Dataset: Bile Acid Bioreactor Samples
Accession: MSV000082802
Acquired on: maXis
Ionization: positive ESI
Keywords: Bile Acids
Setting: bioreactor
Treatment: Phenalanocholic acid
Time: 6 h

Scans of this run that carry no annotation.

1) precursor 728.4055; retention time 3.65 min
peak 230.1143 / 100, peak 728.4146 / 88, peak 285.1457 / 47, peak 398.2293 / 35, peak 244.1292 / 18, peak 231.1181 / 15, peak 399.2290 / 13, peak 497.2987 / 13, peak 286.1467 / 12, peak 326.2059 / 10, peak 428.2141 / 9, peak 183.1503 / 9, peak 229.1553 / 9, peak 245.1313 / 8, peak 329.1739 / 7, peak 365.2222 / 7, peak 211.1416 / 7, peak 498.2888 / 6

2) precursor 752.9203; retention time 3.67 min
peak 215.1379 / 100, peak 653.3596 / 73, peak 654.3620 / 32, peak 751.3635 / 32, peak 453.2454 / 19, peak 635.3513 / 19, peak 316.1847 / 17, peak 638.3512 / 12, peak 230.1109 / 12, peak 636.3412 / 12, peak 216.1433 / 10, peak 489.2319 / 10, peak 689.4329 / 9, peak 226.1195 / 8, peak 340.1617 / 7, peak 655.3651 / 7, peak 344.1793 / 7, peak 588.2996 / 5

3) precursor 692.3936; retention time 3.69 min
peak 215.1393 / 100, peak 229.1526 / 59, peak 272.1615 / 55, peak 244.1284 / 55, peak 478.2666 / 28, peak 155.0814 / 27, peak 393.2472 / 27, peak 251.1497 / 23, peak 421.2427 / 22, peak 280.1671 / 20, peak 209.0923 / 15, peak 689.4294 / 14, peak 308.1613 / 14, peak 230.1603 / 13, peak 223.1553 / 12, peak 394.2510 / 12, peak 216.1427 / 12, peak 185.1672 / 11

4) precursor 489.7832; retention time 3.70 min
peak 229.1542 / 100, peak 326.2059 / 78, peak 173.1277 / 41, peak 340.1602 / 34, peak 226.1159 / 30, peak 453.2438 / 29, peak 425.2513 / 17, peak 230.1586 / 17, peak 201.1223 / 15, peak 327.2063 / 11, peak 126.0555 / 11, peak 116.0733 / 9, peak 230.1098 / 8, peak 341.1590 / 8, peak 227.1201 / 8, peak 148.0616 / 8, peak 215.0830 / 7, peak 215.1262 / 7

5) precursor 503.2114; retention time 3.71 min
peak 229.0974 / 100, peak 184.0744 / 46, peak 183.0908 / 23, peak 230.1108 / 17, peak 130.0654 / 13, peak 183.1486 / 12, peak 188.0715 / 10, peak 215.1420 / 7, peak 159.0917 / 7, peak 229.1535 / 7, peak 340.1614 / 6, peak 199.1100 / 6, peak 155.0830 / 6, peak 136.0753 / 6, peak 213.0879 / 5, peak 233.1245 / 5, peak 211.1436 / 4, peak 227.1236 / 4

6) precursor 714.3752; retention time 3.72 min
peak 714.3784 / 100, peak 615.3044 / 15, peak 229.1528 / 14, peak 183.1518 / 11, peak 215.1350 / 11, peak 360.1973 / 10, peak 116.0728 / 8, peak 275.1515 / 7, peak 616.3102 / 7, peak 230.1085 / 7, peak 212.1445 / 6, peak 246.1296 / 6, peak 326.2130 / 6, peak 209.0839 / 6, peak 428.2120 / 6, peak 213.1260 / 6, peak 401.2079 / 6, peak 181.0934 / 6

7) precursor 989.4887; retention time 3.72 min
peak 440.2485 / 100, peak 989.4973 / 47, peak 229.1556 / 46, peak 441.2491 / 21, peak 530.2975 / 14, peak 215.1378 / 13, peak 245.1265 / 13, peak 550.2536 / 12, peak 186.1270 / 12, peak 588.2944 / 11, peak 230.1152 / 9, peak 618.2920 / 9, peak 522.2610 / 9, peak 326.1971 / 9, peak 505.1982 / 9, peak 201.1268 / 8, peak 551.2602 / 7, peak 762.3900 / 7

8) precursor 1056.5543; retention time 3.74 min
peak 1056.5608 / 100, peak 843.4543 / 43, peak 530.2984 / 36, peak 844.4427 / 28, peak 610.3159 / 18, peak 397.2088 / 16, peak 284.1249 / 16, peak 229.1547 / 16, peak 496.2906 / 15, peak 625.3246 / 15, peak 709.3976 / 12, peak 838.4322 / 12, peak 553.2774 / 10, peak 230.1627 / 10, peak 611.3146 / 9, peak 302.1485 / 9, peak 497.2715 / 7, peak 340.1625 / 6

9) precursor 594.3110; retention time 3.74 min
peak 245.1120 / 100, peak 583.3304 / 28, peak 244.1306 / 27, peak 317.1425 / 27, peak 342.1836 / 18, peak 230.1158 / 18, peak 246.1160 / 16, peak 297.1790 / 16, peak 307.1676 / 16, peak 215.1420 / 14, peak 213.1228 / 11, peak 229.1566 / 11, peak 217.1351 / 10, peak 116.0749 / 9, peak 326.2066 / 9, peak 337.2165 / 8, peak 195.1118 / 8, peak 368.2444 / 7

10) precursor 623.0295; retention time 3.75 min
peak 540.0054 / 100, peak 623.0319 / 84, peak 477.9891 / 33, peak 558.0144 / 33, peak 455.9861 / 20, peak 393.9684 / 20, peak 475.9947 / 18, peak 415.9719 / 14, peak 217.1330 / 14, peak 541.0114 / 11, peak 331.9551 / 10, peak 413.9778 / 10, peak 245.1279 / 8, peak 289.9436 / 7, peak 351.9601 / 5, peak 229.1531 / 5, peak 263.1405 / 5, peak 353.9538 / 4

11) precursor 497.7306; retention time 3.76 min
peak 116.0707 / 100, peak 261.1241 / 20, peak 359.1223 / 19, peak 248.0862 / 19, peak 233.1262 / 17, peak 136.0742 / 16, peak 230.1127 / 13, peak 358.1431 / 12, peak 391.1591 / 12, peak 120.0805 / 12, peak 173.1289 / 11, peak 279.1346 / 11, peak 211.1428 / 11, peak 185.0546 / 10, peak 229.1563 / 10, peak 443.1535 / 9, peak 217.1129 / 9, peak 117.0713 / 9

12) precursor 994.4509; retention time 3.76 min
peak 376.1855 / 100, peak 619.2752 / 61, peak 994.4576 / 51, peak 261.1232 / 35, peak 377.1902 / 32, peak 618.2856 / 28, peak 489.2750 / 27, peak 620.2758 / 18, peak 879.3948 / 17, peak 359.1174 / 17, peak 505.2061 / 16, peak 506.1920 / 15, peak 233.1297 / 13, peak 591.2754 / 11, peak 601.2614 / 9, peak 602.2573 / 8, peak 341.1828 / 8, peak 880.3787 / 8

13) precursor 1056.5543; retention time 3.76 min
peak 1056.5557 / 100, peak 843.4515 / 41, peak 844.4478 / 23, peak 397.2094 / 22, peak 610.3154 / 22, peak 230.1109 / 15, peak 709.3776 / 13, peak 710.3971 / 13, peak 845.4398 / 12, peak 625.3150 / 11, peak 927.4923 / 11, peak 441.2447 / 11, peak 530.3162 / 11, peak 560.3093 / 10, peak 838.4069 / 9, peak 344.1815 / 8, peak 348.1773 / 8, peak 376.1779 / 7

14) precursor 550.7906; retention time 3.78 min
peak 230.1137 / 100, peak 365.2194 / 22, peak 337.2220 / 21, peak 235.1434 / 14, peak 136.0767 / 11, peak 231.1162 / 9, peak 217.1323 / 8, peak 263.1387 / 8, peak 245.1292 / 7, peak 252.1348 / 7, peak 183.1494 / 7, peak 213.0859 / 7, peak 338.2276 / 6, peak 399.1996 / 5, peak 155.0829 / 4, peak 360.1899 / 4, peak 133.0604 / 4, peak 366.2189 / 3

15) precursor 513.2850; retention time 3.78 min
peak 245.1141 / 100, peak 171.1487 / 29, peak 455.2654 / 16, peak 342.1823 / 13, peak 199.1446 / 12, peak 246.1163 / 11, peak 472.2907 / 8, peak 227.1022 / 7, peak 456.2670 / 6, peak 427.2693 / 6, peak 486.2679 / 5, peak 195.1115 / 5, peak 120.0794 / 5, peak 209.0910 / 4, peak 217.1326 / 3, peak 358.2117 / 3, peak 306.1431 / 3, peak 355.1637 / 3

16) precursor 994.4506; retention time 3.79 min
peak 376.1870 / 100, peak 619.2762 / 63, peak 994.4540 / 40, peak 261.1206 / 36, peak 618.2925 / 26, peak 879.4064 / 20, peak 591.2773 / 19, peak 620.2824 / 18, peak 377.1802 / 16, peak 428.2107 / 14, peak 489.2754 / 11, peak 506.1892 / 11, peak 372.1893 / 10, peak 556.2385 / 9, peak 233.1278 / 8, peak 378.1973 / 8, peak 505.2052 / 8, peak 229.1564 / 8

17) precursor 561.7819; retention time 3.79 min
peak 230.1142 / 100, peak 235.1437 / 89, peak 136.0759 / 85, peak 217.1347 / 45, peak 263.1377 / 45, peak 245.1314 / 26, peak 365.2154 / 20, peak 215.1374 / 18, peak 231.1156 / 16, peak 236.1413 / 16, peak 227.1044 / 15, peak 337.2290 / 11, peak 199.1138 / 11, peak 264.1444 / 11, peak 229.1562 / 11, peak 218.1383 / 10, peak 211.1456 / 9, peak 213.0877 / 9

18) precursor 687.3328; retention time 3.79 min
peak 229.1559 / 100, peak 440.2475 / 26, peak 212.1045 / 22, peak 230.1146 / 17, peak 288.1171 / 15, peak 213.1235 / 14, peak 217.0777 / 13, peak 341.1812 / 10, peak 116.0709 / 8, peak 215.1379 / 8, peak 332.1590 / 7, peak 230.1551 / 7, peak 441.2488 / 7, peak 428.2176 / 6, peak 393.1824 / 6, peak 516.2072 / 6, peak 602.2597 / 5, peak 685.3771 / 5

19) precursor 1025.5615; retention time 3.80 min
peak 1025.5669 / 100, peak 827.4293 / 58, peak 781.4603 / 33, peak 828.4340 / 28, peak 782.4627 / 16, peak 583.3224 / 9, peak 829.4343 / 7, peak 653.4022 / 6, peak 373.1718 / 5, peak 783.4653 / 4, peak 584.3284 / 3, peak 342.1830 / 2, peak 455.2663 / 2, peak 654.4039 / 2, peak 245.1127 / 2, peak 356.1455 / 1, peak 355.1600 / 1

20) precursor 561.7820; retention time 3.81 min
peak 230.1153 / 100, peak 235.1451 / 93, peak 136.0738 / 65, peak 217.1328 / 51, peak 263.1400 / 37, peak 245.1258 / 25, peak 365.2194 / 25, peak 213.0890 / 21, peak 346.1650 / 19, peak 360.1883 / 16, peak 236.1467 / 14, peak 455.2718 / 13, peak 337.2303 / 13, peak 229.1536 / 13, peak 231.1161 / 11, peak 246.1365 / 10, peak 252.1348 / 9, peak 184.0789 / 9

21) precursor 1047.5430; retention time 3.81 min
peak 1047.5464 / 100, peak 230.1183 / 11, peak 995.4684 / 7, peak 428.2165 / 7, peak 1017.4595 / 7, peak 376.1882 / 7, peak 725.2658 / 6, peak 435.2026 / 6, peak 994.4576 / 6, peak 915.6755 / 6, peak 341.1885 / 6, peak 244.1279 / 5, peak 231.1118 / 5, peak 421.1908 / 5, peak 472.2980 / 5, peak 355.9075 / 5, peak 782.3763 / 5

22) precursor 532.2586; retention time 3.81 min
peak 229.1533 / 100, peak 155.0827 / 24, peak 532.2646 / 23, peak 171.1487 / 14, peak 186.1250 / 10, peak 230.1561 / 8, peak 86.0998 / 8, peak 302.1521 / 8, peak 136.0785 / 8, peak 284.1178 / 7, peak 245.1200 / 6, peak 199.1027 / 6, peak 199.1429 / 6, peak 342.1853 / 6, peak 419.7206 / 6, peak 141.0977 / 5, peak 530.2834 / 5, peak 172.1444 / 5

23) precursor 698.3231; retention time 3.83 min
peak 229.1537 / 100, peak 217.0818 / 36, peak 440.2494 / 29, peak 288.1177 / 25, peak 230.1581 / 19, peak 441.2545 / 10, peak 698.3253 / 7, peak 183.1494 / 7, peak 189.0847 / 6, peak 343.1949 / 5, peak 218.0832 / 5, peak 555.2620 / 5, peak 212.0995 / 4, peak 344.1853 / 4, peak 462.2307 / 4, peak 270.1066 / 4, peak 366.1840 / 4, peak 213.0831 / 3

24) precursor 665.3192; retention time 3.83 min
peak 229.1547 / 100, peak 203.1049 / 43, peak 663.3113 / 27, peak 440.2443 / 26, peak 230.1127 / 18, peak 212.1043 / 16, peak 244.1344 / 15, peak 344.1841 / 14, peak 326.2100 / 12, peak 622.0266 / 10, peak 327.2124 / 10, peak 215.1406 / 9, peak 343.1960 / 8, peak 383.2174 / 7, peak 211.1462 / 7, peak 183.1492 / 7, peak 256.1357 / 7, peak 360.1927 / 7

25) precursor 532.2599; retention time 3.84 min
peak 229.1555 / 100, peak 230.1585 / 13, peak 532.2603 / 11, peak 146.0269 / 11, peak 284.1384 / 8, peak 171.1483 / 8, peak 302.1494 / 8, peak 376.2295 / 8, peak 217.1338 / 8, peak 397.2148 / 7, peak 433.1808 / 6, peak 277.0708 / 6, peak 182.0817 / 6, peak 230.1227 / 6, peak 529.3179 / 6, peak 219.1289 / 6, peak 147.0771 / 5, peak 226.1593 / 5

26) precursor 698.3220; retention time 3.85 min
peak 229.1545 / 100, peak 440.2494 / 22, peak 217.0805 / 20, peak 288.1200 / 14, peak 230.1572 / 11, peak 289.1205 / 7, peak 230.1155 / 7, peak 365.1775 / 6, peak 183.1465 / 5, peak 212.1034 / 5, peak 441.2531 / 5, peak 462.2319 / 4, peak 553.3269 / 4, peak 383.2359 / 4, peak 185.0896 / 4, peak 601.2778 / 4, peak 326.2106 / 4, peak 245.1103 / 3

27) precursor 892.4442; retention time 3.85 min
peak 428.2138 / 100, peak 429.2182 / 40, peak 890.4586 / 14, peak 684.3319 / 11, peak 245.1317 / 11, peak 430.2151 / 8, peak 245.1076 / 8, peak 316.1985 / 8, peak 510.3034 / 8, peak 889.4244 / 8, peak 229.1458 / 8, peak 411.1798 / 7, peak 470.2347 / 7, peak 468.2278 / 7, peak 360.1877 / 7, peak 528.2823 / 6, peak 892.4420 / 6, peak 341.1909 / 6

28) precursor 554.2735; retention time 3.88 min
peak 230.1150 / 100, peak 231.1159 / 20, peak 337.2230 / 19, peak 213.0872 / 18, peak 365.2169 / 18, peak 116.0701 / 17, peak 235.1452 / 16, peak 245.1281 / 10, peak 136.0772 / 9, peak 252.1336 / 9, peak 217.1337 / 9, peak 155.0802 / 8, peak 261.1198 / 8, peak 183.1479 / 8, peak 263.1384 / 7, peak 366.2160 / 6, peak 218.1374 / 5, peak 338.2312 / 5

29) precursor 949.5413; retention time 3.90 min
peak 213.1252 / 100, peak 653.3660 / 15, peak 214.1295 / 12, peak 230.1108 / 7, peak 312.1865 / 7, peak 313.1942 / 6, peak 843.4591 / 6, peak 947.5015 / 6, peak 516.2748 / 6, peak 946.4863 / 6, peak 496.2362 / 5, peak 316.1455 / 5, peak 496.2660 / 5, peak 826.4077 / 5, peak 261.0203 / 5, peak 684.3519 / 5, peak 229.1559 / 4, peak 227.1223 / 4

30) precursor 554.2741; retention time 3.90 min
peak 230.1143 / 100, peak 365.2204 / 26, peak 337.2229 / 22, peak 116.0689 / 21, peak 229.1535 / 19, peak 211.1436 / 16, peak 231.1153 / 16, peak 235.1411 / 16, peak 136.0773 / 10, peak 399.1974 / 9, peak 183.1495 / 9, peak 366.2242 / 9, peak 338.2218 / 9, peak 245.1271 / 8, peak 252.1345 / 7, peak 230.1567 / 7, peak 326.1977 / 7, peak 213.0917 / 7

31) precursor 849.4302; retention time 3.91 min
peak 341.1815 / 100, peak 342.1872 / 28, peak 244.1317 / 10, peak 488.2438 / 9, peak 230.1146 / 8, peak 215.1436 / 8, peak 383.2360 / 6, peak 487.2254 / 5, peak 684.3401 / 5, peak 229.1548 / 5, peak 813.3928 / 5, peak 247.1315 / 5, peak 296.1019 / 5, peak 525.1643 / 5, peak 527.2899 / 4, peak 245.1104 / 4, peak 342.2373 / 4, peak 619.2737 / 4

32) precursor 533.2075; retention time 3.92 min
peak 229.1557 / 100, peak 146.0273 / 39, peak 229.0618 / 31, peak 277.0685 / 20, peak 100.0204 / 17, peak 183.1473 / 11, peak 229.1119 / 8, peak 116.0690 / 8, peak 263.1468 / 8, peak 127.0896 / 6, peak 231.0713 / 6, peak 226.1219 / 6, peak 233.1233 / 5, peak 343.1940 / 5, peak 352.0567 / 5, peak 139.1224 / 5, peak 174.0218 / 5, peak 114.0866 / 5

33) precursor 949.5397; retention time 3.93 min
peak 213.1232 / 100, peak 214.1208 / 16, peak 653.3739 / 16, peak 527.2969 / 10, peak 602.2687 / 9, peak 341.1966 / 7, peak 654.3508 / 6, peak 326.2073 / 6, peak 946.4939 / 6, peak 231.1167 / 6, peak 636.3530 / 6, peak 125.1092 / 6, peak 626.2490 / 5, peak 638.3770 / 5, peak 312.1869 / 5, peak 428.2137 / 5, peak 215.1437 / 5, peak 377.0013 / 5

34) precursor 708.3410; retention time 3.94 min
peak 229.1542 / 100, peak 230.1167 / 39, peak 440.2506 / 28, peak 186.1195 / 17, peak 212.1016 / 16, peak 245.1143 / 16, peak 330.1300 / 13, peak 215.1380 / 12, peak 302.1393 / 11, peak 622.0343 / 11, peak 230.1521 / 10, peak 214.1162 / 10, peak 428.2038 / 10, peak 441.2525 / 10, peak 244.1278 / 10, peak 534.2051 / 9, peak 700.8430 / 9, peak 213.1209 / 9

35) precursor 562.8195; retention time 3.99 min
peak 227.1030 / 100, peak 344.1830 / 79, peak 171.1491 / 63, peak 199.1456 / 59, peak 245.1161 / 51, peak 199.1097 / 51, peak 342.1808 / 41, peak 455.2711 / 38, peak 230.1165 / 38, peak 326.1661 / 21, peak 229.1195 / 21, peak 247.1375 / 19, peak 472.2866 / 17, peak 263.1358 / 17, peak 118.0859 / 17, peak 345.1776 / 16, peak 556.3288 / 15, peak 427.2767 / 14

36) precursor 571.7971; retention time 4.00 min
peak 171.1490 / 100, peak 344.1806 / 97, peak 199.1436 / 90, peak 227.1019 / 59, peak 230.1130 / 57, peak 474.7393 / 43, peak 475.2478 / 29, peak 199.1082 / 24, peak 345.1832 / 22, peak 245.1148 / 22, peak 229.1544 / 19, peak 455.2628 / 15, peak 217.1348 / 15, peak 326.1727 / 13, peak 342.1829 / 12, peak 337.2227 / 10, peak 229.1192 / 10, peak 247.1265 / 10

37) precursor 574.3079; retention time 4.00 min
peak 171.1502 / 100, peak 199.1442 / 88, peak 474.7436 / 85, peak 344.1828 / 72, peak 227.1039 / 44, peak 230.1145 / 38, peak 475.2431 / 22, peak 229.1525 / 19, peak 118.0867 / 19, peak 455.2642 / 18, peak 199.1068 / 18, peak 345.1866 / 15, peak 172.1518 / 14, peak 337.2240 / 13, peak 200.1463 / 13, peak 426.2189 / 12, peak 247.1287 / 12, peak 475.7478 / 11

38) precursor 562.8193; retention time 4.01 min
peak 344.1821 / 100, peak 227.1030 / 58, peak 171.1496 / 54, peak 199.1080 / 36, peak 199.1443 / 33, peak 455.2656 / 31, peak 245.1168 / 20, peak 342.1815 / 20, peak 345.1845 / 20, peak 326.1708 / 18, peak 118.0860 / 16, peak 292.1664 / 16, peak 229.1188 / 15, peak 472.2920 / 14, peak 555.3318 / 13, peak 486.2732 / 11, peak 456.2691 / 10, peak 247.1294 / 8

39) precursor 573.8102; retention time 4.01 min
peak 171.1496 / 100, peak 344.1815 / 99, peak 474.7441 / 91, peak 199.1445 / 76, peak 475.2458 / 47, peak 227.1025 / 45, peak 199.1069 / 37, peak 455.2676 / 21, peak 345.1848 / 20, peak 230.1154 / 20, peak 426.2153 / 18, peak 475.7446 / 16, peak 245.1212 / 13, peak 342.1797 / 11, peak 229.1539 / 10, peak 326.1725 / 10, peak 217.1333 / 10, peak 195.1126 / 10

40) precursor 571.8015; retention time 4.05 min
peak 171.1498 / 100, peak 344.1821 / 100, peak 199.1443 / 87, peak 227.1022 / 69, peak 230.1140 / 32, peak 199.1091 / 31, peak 474.7444 / 24, peak 229.1576 / 20, peak 245.1163 / 19, peak 345.1863 / 19, peak 118.0854 / 16, peak 200.1474 / 15, peak 342.1795 / 15, peak 228.1041 / 14, peak 455.2646 / 14, peak 247.1278 / 9, peak 456.2630 / 8, peak 229.1171 / 8

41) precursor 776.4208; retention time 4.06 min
peak 245.1129 / 100, peak 725.4209 / 27, peak 230.1139 / 25, peak 246.1175 / 23, peak 244.1295 / 18, peak 726.4155 / 16, peak 583.3126 / 16, peak 215.1413 / 15, peak 344.1867 / 14, peak 626.3537 / 14, peak 331.1645 / 13, peak 229.1569 / 12, peak 776.4144 / 11, peak 227.1028 / 10, peak 326.2065 / 9, peak 644.0016 / 9, peak 242.1138 / 9, peak 183.1220 / 8

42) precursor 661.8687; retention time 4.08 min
peak 245.1136 / 100, peak 230.1120 / 17, peak 583.3239 / 16, peak 246.1165 / 11, peak 584.3295 / 9, peak 496.3061 / 8, peak 244.1304 / 6, peak 455.2695 / 5, peak 199.1063 / 5, peak 373.1713 / 5, peak 247.1166 / 4, peak 344.1833 / 4, peak 356.1438 / 4, peak 397.2458 / 4, peak 497.3076 / 3, peak 641.0151 / 3, peak 298.2215 / 3, peak 398.2441 / 3

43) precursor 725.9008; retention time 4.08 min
peak 245.1144 / 100, peak 624.3672 / 24, peak 246.1174 / 18, peak 230.1176 / 16, peak 625.3854 / 12, peak 395.2744 / 11, peak 290.0462 / 9, peak 583.3292 / 8, peak 509.2876 / 8, peak 342.1833 / 8, peak 508.2989 / 8, peak 247.1203 / 7, peak 355.1599 / 7, peak 472.3039 / 7, peak 724.3477 / 7, peak 359.1060 / 7, peak 607.3507 / 7, peak 272.1617 / 6

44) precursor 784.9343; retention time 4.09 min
peak 245.1124 / 100, peak 331.1628 / 18, peak 725.4180 / 16, peak 230.1101 / 14, peak 213.1208 / 11, peak 395.2671 / 8, peak 229.1553 / 7, peak 430.2279 / 7, peak 376.2511 / 7, peak 373.1674 / 7, peak 316.1911 / 6, peak 726.4247 / 6, peak 227.1027 / 6, peak 247.1144 / 6, peak 138.0533 / 6, peak 254.1413 / 6, peak 479.3270 / 6, peak 119.0938 / 6

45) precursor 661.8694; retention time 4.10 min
peak 245.1133 / 100, peak 246.1154 / 14, peak 583.3284 / 11, peak 397.2467 / 9, peak 496.3117 / 9, peak 584.3216 / 6, peak 230.1121 / 5, peak 455.2646 / 5, peak 497.3205 / 5, peak 86.0975 / 4, peak 478.3070 / 3, peak 298.1813 / 3, peak 148.0590 / 3, peak 242.1485 / 3, peak 356.1449 / 2, peak 116.0705 / 2, peak 227.1028 / 2, peak 398.2460 / 2

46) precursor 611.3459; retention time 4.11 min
peak 245.1130 / 100, peak 246.1151 / 16, peak 583.3160 / 14, peak 296.1970 / 12, peak 344.1828 / 10, peak 197.1330 / 8, peak 244.1275 / 8, peak 227.1051 / 7, peak 455.2641 / 7, peak 201.1271 / 7, peak 342.1793 / 6, peak 456.2768 / 6, peak 373.1763 / 5, peak 230.1153 / 5, peak 395.2686 / 4, peak 235.1424 / 4, peak 182.0971 / 4, peak 359.2177 / 4

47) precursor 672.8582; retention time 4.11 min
peak 245.1144 / 100, peak 473.2773 / 59, peak 229.1552 / 18, peak 246.1153 / 15, peak 344.1833 / 11, peak 474.2769 / 11, peak 397.2508 / 11, peak 360.1913 / 10, peak 496.3215 / 9, peak 171.1169 / 9, peak 583.3323 / 8, peak 230.1072 / 8, peak 672.8654 / 8, peak 212.1011 / 8, peak 478.3035 / 8, peak 215.1421 / 8, peak 247.1242 / 8, peak 244.1292 / 7

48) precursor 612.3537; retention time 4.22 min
peak 199.1438 / 100, peak 344.1829 / 64, peak 227.1023 / 44, peak 245.1147 / 33, peak 583.3224 / 24, peak 171.1504 / 21, peak 298.2116 / 21, peak 199.1019 / 17, peak 287.1497 / 14, peak 555.3299 / 14, peak 342.1916 / 12, peak 299.2145 / 11, peak 345.1876 / 11, peak 584.3226 / 8, peak 296.2045 / 8, peak 472.2893 / 7, peak 120.0776 / 7, peak 432.2512 / 7

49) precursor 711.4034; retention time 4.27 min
peak 344.1802 / 100, peak 227.1036 / 26, peak 345.1848 / 16, peak 496.3103 / 15, peak 583.3187 / 12, peak 199.1075 / 8, peak 397.2488 / 8, peak 242.1510 / 6, peak 326.1765 / 6, peak 298.1778 / 5, peak 101.0691 / 5, peak 472.2450 / 5, peak 497.3217 / 5, peak 584.3336 / 5, peak 454.2333 / 4, peak 455.2698 / 4, peak 468.3186 / 4, peak 229.1149 / 3

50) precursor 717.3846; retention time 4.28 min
peak 245.1129 / 100, peak 583.3266 / 60, peak 508.2761 / 52, peak 344.1804 / 44, peak 246.1172 / 36, peak 607.3419 / 32, peak 409.2092 / 19, peak 227.1039 / 15, peak 381.2017 / 13, peak 455.2766 / 11, peak 509.2746 / 11, peak 585.3295 / 10, peak 344.1447 / 10, peak 510.2714 / 10, peak 608.3687 / 10, peak 456.2665 / 9, peak 258.1026 / 8, peak 472.2918 / 8

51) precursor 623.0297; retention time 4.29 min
peak 623.0302 / 100, peak 540.0046 / 99, peak 477.9888 / 39, peak 558.0157 / 32, peak 393.9715 / 22, peak 475.9952 / 21, peak 455.9860 / 18, peak 413.9778 / 11, peak 415.9708 / 11, peak 541.0065 / 10, peak 351.9603 / 9, peak 331.9538 / 8, peak 457.9810 / 6, peak 478.9860 / 5, peak 291.9398 / 5, peak 289.9418 / 5, peak 353.9576 / 5, peak 292.9220 / 4

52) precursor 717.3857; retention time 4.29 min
peak 245.1137 / 100, peak 508.2779 / 40, peak 583.3231 / 37, peak 409.2073 / 22, peak 607.3455 / 20, peak 509.2792 / 10, peak 608.3572 / 10, peak 342.1813 / 9, peak 381.2123 / 9, peak 246.1147 / 8, peak 584.3270 / 7, peak 480.2739 / 7, peak 344.1814 / 6, peak 410.2046 / 4, peak 230.1116 / 4, peak 242.1474 / 4, peak 310.1362 / 4, peak 373.1679 / 3

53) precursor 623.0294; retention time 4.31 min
peak 623.0335 / 100, peak 540.0060 / 94, peak 477.9890 / 37, peak 558.0165 / 26, peak 475.9919 / 22, peak 455.9869 / 20, peak 415.9724 / 16, peak 393.9705 / 15, peak 541.0082 / 12, peak 413.9794 / 11, peak 351.9605 / 9, peak 457.9822 / 8, peak 331.9537 / 7, peak 125.9922 / 5, peak 291.9380 / 5, peak 289.9424 / 4, peak 373.9673 / 4

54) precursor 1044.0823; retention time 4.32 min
peak 245.1147 / 100, peak 827.4358 / 21, peak 373.1728 / 19, peak 828.4379 / 17, peak 926.4831 / 9, peak 829.4391 / 7, peak 927.4964 / 7, peak 246.1168 / 7, peak 706.2508 / 7, peak 245.1764 / 6, peak 583.3234 / 6, peak 375.1736 / 6, peak 229.1576 / 6, peak 999.4698 / 6, peak 948.2678 / 5

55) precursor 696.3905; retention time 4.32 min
peak 245.1121 / 100, peak 200.1355 / 22, peak 583.3333 / 21, peak 584.3227 / 18, peak 228.1333 / 16, peak 246.1127 / 9, peak 639.3464 / 8, peak 343.1987 / 7, peak 555.3359 / 7, peak 622.0306 / 7, peak 428.2089 / 7, peak 486.2661 / 7, peak 230.1180 / 7, peak 456.1912 / 7, peak 638.3542 / 7, peak 536.7513 / 6, peak 373.1853 / 6, peak 155.1156 / 6

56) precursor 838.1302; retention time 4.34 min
peak 245.1125 / 100, peak 246.1138 / 21, peak 654.3602 / 14, peak 583.3243 / 13, peak 653.3522 / 12, peak 827.4304 / 10, peak 653.3855 / 9, peak 230.1140 / 8, peak 373.1634 / 8, peak 356.1395 / 7, peak 681.3469 / 6, peak 453.2029 / 6, peak 397.2374 / 5, peak 399.2374 / 5, peak 116.0820 / 5, peak 338.9909 / 5, peak 828.4408 / 5, peak 744.1694 / 5

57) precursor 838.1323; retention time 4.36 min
peak 245.1128 / 100, peak 653.3630 / 21, peak 827.4391 / 13, peak 584.3245 / 13, peak 583.3254 / 10, peak 246.1162 / 10, peak 644.0135 / 7, peak 345.1847 / 6, peak 395.2582 / 5, peak 654.3642 / 5, peak 373.1675 / 5, peak 828.4351 / 5, peak 636.3196 / 5, peak 638.3485 / 5, peak 537.3026 / 4, peak 227.1009 / 3, peak 356.1463 / 3, peak 645.0150 / 3

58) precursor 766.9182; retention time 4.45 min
peak 344.1811 / 100, peak 508.2779 / 65, peak 607.3445 / 60, peak 409.2131 / 44, peak 583.3227 / 36, peak 608.3480 / 24, peak 509.2784 / 18, peak 345.1904 / 13, peak 584.3236 / 13, peak 480.2797 / 12, peak 227.1038 / 12, peak 381.2119 / 9, peak 455.2712 / 7, peak 199.1079 / 6, peak 245.1145 / 6, peak 228.1281 / 6, peak 410.2122 / 6, peak 382.2182 / 5

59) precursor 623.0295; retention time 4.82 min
peak 540.0065 / 100, peak 623.0319 / 94, peak 477.9892 / 37, peak 558.0167 / 33, peak 475.9933 / 21, peak 393.9725 / 21, peak 455.9872 / 17, peak 415.9720 / 15, peak 331.9535 / 14, peak 413.9764 / 12, peak 541.0101 / 12, peak 289.9420 / 7, peak 351.9608 / 5, peak 457.9862 / 5, peak 269.9356 / 5, peak 478.9944 / 4, peak 291.9404 / 4, peak 353.9543 / 4

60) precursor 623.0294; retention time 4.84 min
peak 540.0059 / 100, peak 623.0316 / 98, peak 477.9871 / 36, peak 558.0179 / 28, peak 475.9943 / 21, peak 393.9721 / 18, peak 455.9871 / 17, peak 413.9801 / 13, peak 415.9751 / 12, peak 331.9536 / 12, peak 541.0089 / 10, peak 457.9832 / 7, peak 351.9611 / 7, peak 353.9532 / 6, peak 289.9427 / 5, peak 373.9624 / 5, peak 559.0192 / 5, peak 478.9888 / 4

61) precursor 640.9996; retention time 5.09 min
peak 602.0257 / 100, peak 330.4929 / 55, peak 640.9980 / 23

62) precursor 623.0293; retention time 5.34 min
peak 540.0060 / 100, peak 623.0307 / 81, peak 477.9906 / 43, peak 558.0178 / 35, peak 393.9691 / 25, peak 475.9929 / 22, peak 455.9880 / 21, peak 415.9723 / 13, peak 413.9778 / 12, peak 541.0072 / 12, peak 351.9582 / 9, peak 331.9532 / 9, peak 289.9433 / 7, peak 457.9893 / 7, peak 353.9548 / 7, peak 291.9372 / 6, peak 311.9464 / 4, peak 559.0209 / 4

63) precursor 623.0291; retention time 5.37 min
peak 540.0048 / 100, peak 623.0308 / 98, peak 477.9888 / 39, peak 558.0161 / 30, peak 455.9857 / 23, peak 393.9669 / 22, peak 413.9782 / 17, peak 475.9951 / 17, peak 541.0057 / 16, peak 415.9734 / 13, peak 331.9529 / 11, peak 395.9670 / 7, peak 457.9851 / 7, peak 351.9609 / 6, peak 290.9240 / 6, peak 391.9708 / 5, peak 289.9445 / 5, peak 352.9412 / 5

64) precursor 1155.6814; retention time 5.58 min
peak 600.3267 / 100, peak 601.3296 / 40, peak 1155.6876 / 29, peak 602.3379 / 9, peak 578.3463 / 5, peak 580.3729 / 4, peak 596.3228 / 4, peak 650.2970 / 3, peak 205.1041 / 3, peak 871.4863 / 2, peak 873.4965 / 2, peak 1152.6671 / 2, peak 565.3037 / 2, peak 381.1776 / 2

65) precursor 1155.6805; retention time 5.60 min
peak 600.3273 / 100, peak 601.3301 / 41, peak 1155.6803 / 28, peak 578.3469 / 6, peak 191.0970 / 6, peak 879.9907 / 5, peak 1151.6794 / 5, peak 596.3131 / 5, peak 363.1612 / 4, peak 611.2914 / 4, peak 602.3184 / 3, peak 458.2405 / 3

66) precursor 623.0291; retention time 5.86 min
peak 623.0310 / 100, peak 540.0062 / 97, peak 477.9901 / 37, peak 558.0142 / 32, peak 455.9910 / 19, peak 393.9717 / 19, peak 475.9931 / 17, peak 415.9726 / 15, peak 541.0096 / 14, peak 413.9754 / 10, peak 351.9582 / 7, peak 331.9512 / 6, peak 353.9555 / 6, peak 289.9417 / 6, peak 290.9280 / 5, peak 457.9875 / 5, peak 478.9875 / 5, peak 291.9417 / 5

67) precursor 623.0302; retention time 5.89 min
peak 540.0060 / 100, peak 623.0316 / 94, peak 477.9916 / 35, peak 558.0170 / 29, peak 455.9902 / 23, peak 393.9725 / 22, peak 475.9934 / 19, peak 413.9754 / 16, peak 415.9737 / 14, peak 331.9600 / 10, peak 351.9555 / 9, peak 541.0128 / 9, peak 457.9849 / 7, peak 287.9532 / 6, peak 289.9461 / 6, peak 478.9925 / 5, peak 559.0231 / 5, peak 373.9672 / 5

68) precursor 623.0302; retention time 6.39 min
peak 540.0074 / 100, peak 623.0305 / 96, peak 477.9908 / 48, peak 558.0172 / 29, peak 455.9857 / 22, peak 475.9942 / 21, peak 393.9730 / 19, peak 415.9701 / 15, peak 413.9780 / 14, peak 541.0070 / 11, peak 331.9535 / 11, peak 289.9435 / 8, peak 351.9593 / 7, peak 457.9837 / 6, peak 329.9588 / 5, peak 125.9934 / 5, peak 353.9568 / 4, peak 478.9828 / 4

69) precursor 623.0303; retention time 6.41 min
peak 623.0323 / 100, peak 540.0062 / 98, peak 477.9900 / 41, peak 558.0173 / 34, peak 455.9872 / 25, peak 475.9912 / 24, peak 415.9718 / 20, peak 393.9689 / 17, peak 331.9539 / 15, peak 351.9601 / 12, peak 413.9747 / 12, peak 541.0113 / 10, peak 457.9895 / 8, peak 289.9430 / 8, peak 353.9536 / 6, peak 329.9581 / 5, peak 287.9467 / 5, peak 478.9834 / 4

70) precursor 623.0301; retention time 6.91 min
peak 623.0316 / 100, peak 540.0059 / 91, peak 477.9904 / 38, peak 558.0143 / 28, peak 455.9884 / 25, peak 475.9925 / 23, peak 393.9717 / 21, peak 415.9726 / 14, peak 413.9779 / 11, peak 541.0087 / 10, peak 331.9555 / 9, peak 559.0178 / 6, peak 351.9613 / 6, peak 291.9388 / 5, peak 478.9902 / 5, peak 395.9662 / 4, peak 269.9364 / 4, peak 333.9508 / 4

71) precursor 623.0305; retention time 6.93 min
peak 540.0072 / 100, peak 623.0313 / 99, peak 477.9907 / 43, peak 558.0153 / 29, peak 475.9942 / 25, peak 455.9862 / 20, peak 393.9714 / 19, peak 415.9742 / 16, peak 541.0093 / 13, peak 331.9531 / 13, peak 413.9806 / 10, peak 351.9612 / 7, peak 289.9427 / 7, peak 395.9657 / 6, peak 457.9847 / 5, peak 311.9464 / 5, peak 125.9944 / 5, peak 287.9490 / 5

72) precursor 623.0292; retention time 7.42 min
peak 540.0057 / 100, peak 623.0322 / 77, peak 477.9901 / 39, peak 558.0160 / 33, peak 475.9917 / 23, peak 455.9898 / 22, peak 393.9718 / 20, peak 413.9748 / 16, peak 331.9544 / 12, peak 415.9721 / 12, peak 351.9596 / 9, peak 541.0134 / 8, peak 457.9817 / 6, peak 353.9481 / 6, peak 269.9381 / 6, peak 559.0201 / 5, peak 478.9977 / 5, peak 395.9677 / 4

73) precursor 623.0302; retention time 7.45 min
peak 540.0057 / 100, peak 623.0325 / 98, peak 477.9903 / 44, peak 558.0149 / 34, peak 455.9867 / 22, peak 475.9909 / 20, peak 393.9706 / 14, peak 415.9710 / 14, peak 413.9738 / 13, peak 541.0066 / 12, peak 353.9571 / 10, peak 331.9559 / 9, peak 351.9617 / 9, peak 289.9431 / 8, peak 478.9853 / 8, peak 457.9809 / 8, peak 329.9584 / 5, peak 291.9382 / 5

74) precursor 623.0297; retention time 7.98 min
peak 540.0052 / 100, peak 623.0329 / 75, peak 477.9880 / 47, peak 558.0151 / 32, peak 475.9913 / 27, peak 393.9691 / 26, peak 455.9858 / 19, peak 331.9509 / 15, peak 415.9717 / 12, peak 413.9780 / 12, peak 541.0059 / 11, peak 457.9779 / 9, peak 478.9846 / 6, peak 351.9607 / 6, peak 287.9498 / 5, peak 289.9422 / 5, peak 373.9636 / 5, peak 329.9555 / 5
